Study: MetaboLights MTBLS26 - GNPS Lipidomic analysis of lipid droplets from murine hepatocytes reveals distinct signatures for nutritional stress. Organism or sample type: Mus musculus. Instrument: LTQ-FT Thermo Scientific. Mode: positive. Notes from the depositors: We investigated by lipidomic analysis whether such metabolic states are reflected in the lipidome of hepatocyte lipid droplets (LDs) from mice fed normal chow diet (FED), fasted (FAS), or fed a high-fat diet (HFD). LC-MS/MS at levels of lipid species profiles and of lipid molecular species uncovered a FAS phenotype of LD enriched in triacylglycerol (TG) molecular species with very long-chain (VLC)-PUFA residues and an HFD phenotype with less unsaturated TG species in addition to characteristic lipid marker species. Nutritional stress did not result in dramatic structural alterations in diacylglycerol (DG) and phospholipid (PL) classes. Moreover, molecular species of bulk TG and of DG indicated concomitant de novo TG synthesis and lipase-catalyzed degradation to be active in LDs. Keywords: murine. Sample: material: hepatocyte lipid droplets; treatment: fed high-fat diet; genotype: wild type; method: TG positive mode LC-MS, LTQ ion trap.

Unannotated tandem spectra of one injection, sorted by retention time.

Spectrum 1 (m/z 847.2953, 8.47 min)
207.135 / 4
547.369 / 23
549.399 / 39
551.364 / 3
573.351 / 100
574.818 / 2
575.517 / 98
577.594 / 6
583.273 / 2
601.633 / 16
710.860 / 5
720.727 / 2
778.740 / 20
788.636 / 2
800.909 / 2
811.519 / 12
829.804 / 28

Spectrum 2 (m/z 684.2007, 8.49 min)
207.102 / 1
208.871 / 1
221.193 / 5
250.995 / 2
267.112 / 4
281.082 / 2
295.193 / 3
340.953 / 37
355.012 / 26
371.139 / 3
381.100 / 2
383.243 / 7
384.298 / 4
410.137 / 3
411.363 / 2
428.961 / 100
445.059 / 5
494.369 / 2
547.716 / 2
615.670 / 5
631.867 / 1

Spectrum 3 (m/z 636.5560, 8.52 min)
159.182 / 2
199.048 / 4
245.182 / 2
281.321 / 3
339.329 / 10
341.177 / 10
350.273 / 2
419.408 / 4
447.226 / 4
461.273 / 2
477.545 / 2
481.545 / 2
498.824 / 13
500.091 / 2
507.909 / 2
548.455 / 2
568.008 / 21
568.612 / 24
577.049 / 4
578.818 / 2
601.539 / 82
619.328 / 100
620.000 / 2

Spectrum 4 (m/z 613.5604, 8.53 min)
223.230 / 9
267.029 / 11
268.141 / 17
269.132 / 17
270.138 / 8
281.003 / 15
282.909 / 2
285.862 / 8
314.268 / 13
340.406 / 4
355.047 / 34
355.981 / 59
357.027 / 100
358.068 / 68
372.167 / 8
372.866 / 6
373.777 / 12
402.142 / 4
462.676 / 4
466.455 / 2
476.917 / 6
477.963 / 4
486.782 / 26
487.591 / 4
512.091 / 2
514.366 / 7
522.495 / 5
531.585 / 5
532.139 / 8
544.600 / 53
566.727 / 2
575.182 / 2
578.616 / 13
580.048 / 4
595.523 / 35
596.413 / 15

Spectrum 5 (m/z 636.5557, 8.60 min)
184.188 / 17
337.341 / 19
339.294 / 17
411.090 / 8
443.455 / 2
454.818 / 2
470.858 / 4
475.368 / 7
486.779 / 5
499.811 / 5
510.000 / 2
554.818 / 2
567.989 / 6
568.823 / 7
576.002 / 6
577.727 / 2
590.693 / 10
601.590 / 75
618.401 / 5
619.324 / 100

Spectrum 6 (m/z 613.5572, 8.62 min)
221.083 / 9
267.143 / 4
268.169 / 10
269.229 / 5
275.318 / 5
282.216 / 5
297.091 / 2
314.172 / 10
340.364 / 2
342.091 / 2
355.093 / 33
356.125 / 65
357.023 / 100
358.019 / 90
368.321 / 4
372.909 / 2
374.135 / 3
438.182 / 2
462.818 / 2
463.674 / 4
466.143 / 6
476.837 / 34
486.690 / 4
512.182 / 2
528.865 / 6
541.219 / 5
544.677 / 21
545.864 / 7
550.455 / 2
553.818 / 2
557.455 / 2
568.223 / 4
578.518 / 18
579.772 / 4
595.416 / 7
596.499 / 13

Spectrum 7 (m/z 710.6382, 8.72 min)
331.273 / 1
372.054 / 3
397.273 / 1
411.394 / 35
437.269 / 100
439.408 / 60
465.450 / 21
467.741 / 5
493.545 / 1
503.593 / 2
521.627 / 4
549.307 / 13
551.044 / 2
574.455 / 1
577.497 / 15
586.909 / 1
599.745 / 7
603.951 / 4
641.403 / 2
642.589 / 3
693.545 / 7

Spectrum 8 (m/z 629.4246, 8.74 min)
355.202 / 41
356.336 / 100
434.818 / 7
439.273 / 6
440.354 / 60
454.426 / 15
467.058 / 13
468.451 / 34
502.679 / 39
527.000 / 6
546.818 / 5
560.753 / 79
561.592 / 12
568.866 / 40
582.945 / 13
612.543 / 20
618.818 / 5

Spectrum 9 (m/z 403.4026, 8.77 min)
190.054 / 18
201.091 / 2
216.904 / 8
221.229 / 4
227.048 / 5
230.909 / 2
255.216 / 5
257.818 / 2
260.949 / 4
262.818 / 2
266.091 / 2
266.978 / 31
268.856 / 4
274.960 / 4
276.937 / 17
297.134 / 5
318.087 / 6
318.818 / 2
320.950 / 7
328.876 / 25
334.873 / 100
336.051 / 4
342.953 / 14
345.313 / 4
357.043 / 10
359.091 / 2
360.816 / 7
366.960 / 5
375.091 / 2
385.379 / 25

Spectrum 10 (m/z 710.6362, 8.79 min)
383.236 / 5
410.499 / 4
411.381 / 64
413.461 / 7
435.138 / 3
437.314 / 100
439.408 / 37
440.364 / 2
451.545 / 2
465.335 / 18
467.541 / 18
493.404 / 17
520.869 / 4
549.430 / 30
573.710 / 10
574.758 / 6
577.346 / 36
584.909 / 2
641.818 / 2
642.689 / 21
647.574 / 9
663.858 / 5
664.636 / 2
675.737 / 7
688.455 / 2
693.230 / 23

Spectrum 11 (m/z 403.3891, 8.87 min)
151.147 / 6
171.111 / 8
174.863 / 11
189.956 / 25
252.727 / 3
265.768 / 8
266.822 / 47
268.956 / 5
274.964 / 8
277.045 / 17
283.232 / 8
284.229 / 35
303.960 / 7
318.909 / 3
321.182 / 3
328.793 / 23
334.864 / 100
335.877 / 14
343.217 / 6
347.320 / 6
357.088 / 36
358.364 / 2
361.132 / 10
362.083 / 14
385.312 / 61
386.227 / 16

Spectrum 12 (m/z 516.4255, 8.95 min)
243.265 / 11
301.745 / 15
327.273 / 3
330.868 / 8
341.389 / 26
355.262 / 11
359.085 / 10
379.986 / 12
380.809 / 10
415.267 / 11
430.405 / 8
447.843 / 20
448.742 / 38
471.177 / 15
476.364 / 3
481.443 / 100
498.271 / 26
499.019 / 35
499.526 / 15
